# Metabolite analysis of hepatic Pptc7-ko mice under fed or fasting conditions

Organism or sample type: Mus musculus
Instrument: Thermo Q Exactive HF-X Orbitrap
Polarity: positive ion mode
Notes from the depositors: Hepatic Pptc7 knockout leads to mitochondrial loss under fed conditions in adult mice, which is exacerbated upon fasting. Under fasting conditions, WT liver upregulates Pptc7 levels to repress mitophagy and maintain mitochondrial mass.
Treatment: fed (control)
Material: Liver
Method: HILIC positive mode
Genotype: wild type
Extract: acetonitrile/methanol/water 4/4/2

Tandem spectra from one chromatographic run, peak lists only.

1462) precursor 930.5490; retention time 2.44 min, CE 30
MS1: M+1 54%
mz,intensity
136.0619,100
268.1039,26

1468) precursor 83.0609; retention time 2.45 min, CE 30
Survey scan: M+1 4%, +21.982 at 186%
mz,intensity
56.0502,2
83.0610,100

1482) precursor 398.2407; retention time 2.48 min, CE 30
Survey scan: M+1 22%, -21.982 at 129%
mz,intensity
398.2410,100

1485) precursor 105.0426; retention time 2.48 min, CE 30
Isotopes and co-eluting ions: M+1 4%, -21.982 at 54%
mz,intensity
53.6929,96
62.2425,98
65.5352,83
77.1820,96
80.6565,100
87.4072,85

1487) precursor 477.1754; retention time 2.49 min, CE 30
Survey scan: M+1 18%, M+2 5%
mz,intensity
136.0618,100
210.0793,6
268.1038,44

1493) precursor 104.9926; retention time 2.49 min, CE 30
mz,intensity
55.0212,78
55.8934,78
79.0547,100

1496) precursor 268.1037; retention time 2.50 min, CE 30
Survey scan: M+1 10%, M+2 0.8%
mz,intensity
136.0618,100
268.1036,3

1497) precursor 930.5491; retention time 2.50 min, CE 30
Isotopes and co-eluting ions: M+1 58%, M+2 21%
mz,intensity
136.0618,100
268.1038,27

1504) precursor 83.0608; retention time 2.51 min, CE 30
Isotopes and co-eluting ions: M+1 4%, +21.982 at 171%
mz,intensity
56.0501,3
83.0609,100

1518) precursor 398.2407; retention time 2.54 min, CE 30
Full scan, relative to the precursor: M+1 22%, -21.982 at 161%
mz,intensity
398.2410,100

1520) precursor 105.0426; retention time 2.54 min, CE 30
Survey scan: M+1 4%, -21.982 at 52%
mz,intensity
53.0138,90
53.2802,93
76.4679,74
81.5423,100
83.2932,80
94.5748,78

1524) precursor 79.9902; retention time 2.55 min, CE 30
mz,intensity
53.0392,100

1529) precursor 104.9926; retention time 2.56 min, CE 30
mz,intensity
61.0847,100
73.0660,68

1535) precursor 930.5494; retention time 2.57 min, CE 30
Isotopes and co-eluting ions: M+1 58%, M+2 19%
mz,intensity
136.0618,100
268.1037,28

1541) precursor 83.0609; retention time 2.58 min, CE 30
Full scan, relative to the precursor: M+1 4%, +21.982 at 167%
mz,intensity
56.0501,3
83.0609,100

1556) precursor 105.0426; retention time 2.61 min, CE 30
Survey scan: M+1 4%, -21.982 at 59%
mz,intensity
85.8872,100
87.0502,82

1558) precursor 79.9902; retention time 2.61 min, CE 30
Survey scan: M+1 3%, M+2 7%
mz,intensity
53.0393,100

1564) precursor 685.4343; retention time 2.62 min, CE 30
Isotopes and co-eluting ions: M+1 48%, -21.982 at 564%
mz,intensity
685.4346,100

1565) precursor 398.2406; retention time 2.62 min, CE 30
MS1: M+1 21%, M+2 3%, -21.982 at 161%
mz,intensity
398.2410,100

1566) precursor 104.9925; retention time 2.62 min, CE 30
mz,intensity
55.9366,75
79.0547,100
93.9508,74

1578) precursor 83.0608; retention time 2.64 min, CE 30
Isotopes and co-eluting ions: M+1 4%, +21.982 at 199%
mz,intensity
56.0501,3
83.0609,100

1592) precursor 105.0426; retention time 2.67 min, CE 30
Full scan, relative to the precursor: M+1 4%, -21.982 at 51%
mz,intensity
53.0074,86
66.0326,97
79.0545,100

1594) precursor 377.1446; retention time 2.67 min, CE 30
mz,intensity
57.0706,15
209.1285,14
210.1318,17
243.0875,87
292.2015,9
293.1855,22
293.2050,28
294.1891,65
302.1858,23
303.1894,100
359.1356,8
359.2516,30
377.1447,63

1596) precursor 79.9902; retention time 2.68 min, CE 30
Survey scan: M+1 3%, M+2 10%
mz,intensity
50.0394,32
53.0393,100

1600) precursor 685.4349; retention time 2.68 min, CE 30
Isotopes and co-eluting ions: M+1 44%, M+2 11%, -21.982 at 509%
mz,intensity
670.4116,1
685.4348,100

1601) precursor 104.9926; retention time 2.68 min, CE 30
mz,intensity
60.0814,80
61.0848,100

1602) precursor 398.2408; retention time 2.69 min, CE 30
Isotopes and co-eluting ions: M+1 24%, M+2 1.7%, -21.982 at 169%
mz,intensity
398.2411,100

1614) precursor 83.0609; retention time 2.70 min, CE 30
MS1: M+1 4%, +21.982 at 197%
mz,intensity
56.0501,4
83.0609,100

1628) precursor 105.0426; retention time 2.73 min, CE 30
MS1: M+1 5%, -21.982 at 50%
mz,intensity
52.9066,86
61.0850,100

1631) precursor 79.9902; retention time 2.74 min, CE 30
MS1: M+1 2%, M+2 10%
mz,intensity
53.0392,100

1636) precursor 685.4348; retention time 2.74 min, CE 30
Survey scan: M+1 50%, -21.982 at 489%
mz,intensity
670.4129,1
685.4350,100

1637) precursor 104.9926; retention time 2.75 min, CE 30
mz,intensity
51.3009,92
63.4439,100
64.7330,97
72.3263,85
77.2055,100
79.3012,98

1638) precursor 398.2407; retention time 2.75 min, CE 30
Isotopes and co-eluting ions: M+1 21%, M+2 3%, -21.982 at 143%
mz,intensity
398.2410,100

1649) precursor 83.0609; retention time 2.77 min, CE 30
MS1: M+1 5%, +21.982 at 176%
mz,intensity
56.0501,3
83.0609,100

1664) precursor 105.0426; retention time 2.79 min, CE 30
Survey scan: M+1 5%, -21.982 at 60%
mz,intensity
61.6203,84
69.1668,85
72.7269,100
81.4173,91
85.8815,85
102.2246,99

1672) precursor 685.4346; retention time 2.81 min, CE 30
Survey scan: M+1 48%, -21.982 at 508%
mz,intensity
670.4118,1
685.4347,100

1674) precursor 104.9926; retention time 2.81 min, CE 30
mz,intensity
53.4225,81
54.1936,98
57.4680,92
83.6210,90
84.7243,97
85.9387,100
99.6466,86

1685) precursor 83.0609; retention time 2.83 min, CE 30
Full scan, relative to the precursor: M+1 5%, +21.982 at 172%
mz,intensity
56.0502,3
83.0609,100

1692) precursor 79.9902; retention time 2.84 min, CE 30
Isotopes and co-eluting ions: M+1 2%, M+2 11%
mz,intensity
52.0065,35
53.0392,100

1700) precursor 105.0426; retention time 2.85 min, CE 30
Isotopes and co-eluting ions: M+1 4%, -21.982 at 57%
mz,intensity
50.6985,82
54.5623,100
72.2335,81
77.1457,85
90.3360,81
95.4128,79

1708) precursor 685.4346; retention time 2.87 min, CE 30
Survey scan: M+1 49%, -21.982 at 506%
mz,intensity
670.4118,1
685.4345,100

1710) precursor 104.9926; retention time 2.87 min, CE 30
mz,intensity
61.0845,100
103.0311,94

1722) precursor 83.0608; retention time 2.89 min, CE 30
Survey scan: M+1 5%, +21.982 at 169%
mz,intensity
56.0501,3
83.0609,100

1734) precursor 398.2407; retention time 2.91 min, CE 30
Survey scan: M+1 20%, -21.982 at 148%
mz,intensity
398.2409,100
398.4342,1

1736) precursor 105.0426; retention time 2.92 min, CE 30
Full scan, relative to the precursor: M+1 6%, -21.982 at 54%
mz,intensity
85.8791,100
98.0101,92
101.1039,92

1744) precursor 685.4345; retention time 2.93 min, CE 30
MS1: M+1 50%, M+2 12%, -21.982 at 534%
mz,intensity
670.4121,1
685.4346,100

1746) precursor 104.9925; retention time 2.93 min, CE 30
mz,intensity
56.5879,100
68.2315,85
101.2966,87

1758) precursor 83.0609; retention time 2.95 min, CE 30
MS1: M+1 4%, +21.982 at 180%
mz,intensity
56.0501,3
83.0609,100

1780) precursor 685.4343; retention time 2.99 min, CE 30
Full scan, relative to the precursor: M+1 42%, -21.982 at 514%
mz,intensity
670.4127,1
685.4349,100

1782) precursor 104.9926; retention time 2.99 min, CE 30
mz,intensity
68.0065,100
84.0463,96

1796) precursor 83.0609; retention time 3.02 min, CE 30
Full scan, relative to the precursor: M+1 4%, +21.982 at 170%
mz,intensity
56.0502,3
83.0609,100

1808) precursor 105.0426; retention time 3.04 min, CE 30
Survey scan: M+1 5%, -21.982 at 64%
mz,intensity
52.5972,100
57.3169,96
60.0814,93
70.7601,93
77.1393,100
82.6811,90
91.5720,86
101.3372,87

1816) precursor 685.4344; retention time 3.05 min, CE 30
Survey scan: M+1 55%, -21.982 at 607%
mz,intensity
202.1073,1
685.4351,100

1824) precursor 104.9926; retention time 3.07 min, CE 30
mz,intensity
60.0814,87
79.0593,83
81.0749,100

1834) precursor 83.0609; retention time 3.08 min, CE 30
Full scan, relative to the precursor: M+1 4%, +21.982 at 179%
mz,intensity
56.0502,3
83.0609,100

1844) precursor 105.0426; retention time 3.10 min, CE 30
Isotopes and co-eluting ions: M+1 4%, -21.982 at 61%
mz,intensity
61.0848,100
85.8838,70
87.0018,55

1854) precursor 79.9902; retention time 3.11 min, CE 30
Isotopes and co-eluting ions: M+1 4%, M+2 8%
mz,intensity
53.0393,100
56.9389,34

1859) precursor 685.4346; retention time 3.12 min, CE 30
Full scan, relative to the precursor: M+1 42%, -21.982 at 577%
mz,intensity
685.4352,100

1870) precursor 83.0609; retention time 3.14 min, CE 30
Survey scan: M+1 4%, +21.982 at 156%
mz,intensity
56.0502,4
83.0609,100

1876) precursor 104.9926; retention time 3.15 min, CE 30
mz,intensity
57.0167,97
85.0136,100
100.0172,100

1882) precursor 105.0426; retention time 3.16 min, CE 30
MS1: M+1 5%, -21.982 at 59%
mz,intensity
53.2538,82
86.1155,100

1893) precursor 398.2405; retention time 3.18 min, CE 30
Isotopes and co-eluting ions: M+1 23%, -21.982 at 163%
mz,intensity
398.2411,100

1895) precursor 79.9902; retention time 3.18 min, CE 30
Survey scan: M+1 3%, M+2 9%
mz,intensity
53.0393,100
69.0353,29

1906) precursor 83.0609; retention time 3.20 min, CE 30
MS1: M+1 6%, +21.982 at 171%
mz,intensity
56.0502,3
83.0609,100

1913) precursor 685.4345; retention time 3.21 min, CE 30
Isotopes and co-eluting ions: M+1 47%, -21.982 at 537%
mz,intensity
670.4117,1
685.4351,100

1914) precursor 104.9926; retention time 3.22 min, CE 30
mz,intensity
51.1474,80
55.4813,84
57.7496,99
64.7005,88
65.2626,89
65.8759,100
69.0799,77
70.8213,93
77.5125,80

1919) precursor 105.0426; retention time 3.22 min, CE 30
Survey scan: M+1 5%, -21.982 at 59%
mz,intensity
66.6880,86
81.5426,100
100.8021,95

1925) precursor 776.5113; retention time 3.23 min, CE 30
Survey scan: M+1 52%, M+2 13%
mz,intensity
114.0664,100

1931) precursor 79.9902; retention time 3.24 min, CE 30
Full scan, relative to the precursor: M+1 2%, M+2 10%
mz,intensity
53.0393,100
60.0602,36
74.9453,38

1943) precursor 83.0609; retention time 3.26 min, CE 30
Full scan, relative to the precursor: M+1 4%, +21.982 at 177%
mz,intensity
56.0502,2
83.0609,100

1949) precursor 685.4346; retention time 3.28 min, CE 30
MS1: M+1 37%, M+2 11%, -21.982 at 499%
mz,intensity
670.4119,1
685.4348,100

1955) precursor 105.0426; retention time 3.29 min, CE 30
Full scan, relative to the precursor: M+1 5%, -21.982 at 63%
mz,intensity
59.2159,87
86.4153,100
98.6594,96
101.4084,79

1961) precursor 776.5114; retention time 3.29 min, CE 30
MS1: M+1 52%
mz,intensity
114.0665,100

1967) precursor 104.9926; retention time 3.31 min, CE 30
mz,intensity
50.3357,100
51.1703,80
51.4040,81
60.2659,95
64.0620,97
77.3295,89
79.9475,87
90.4622,79
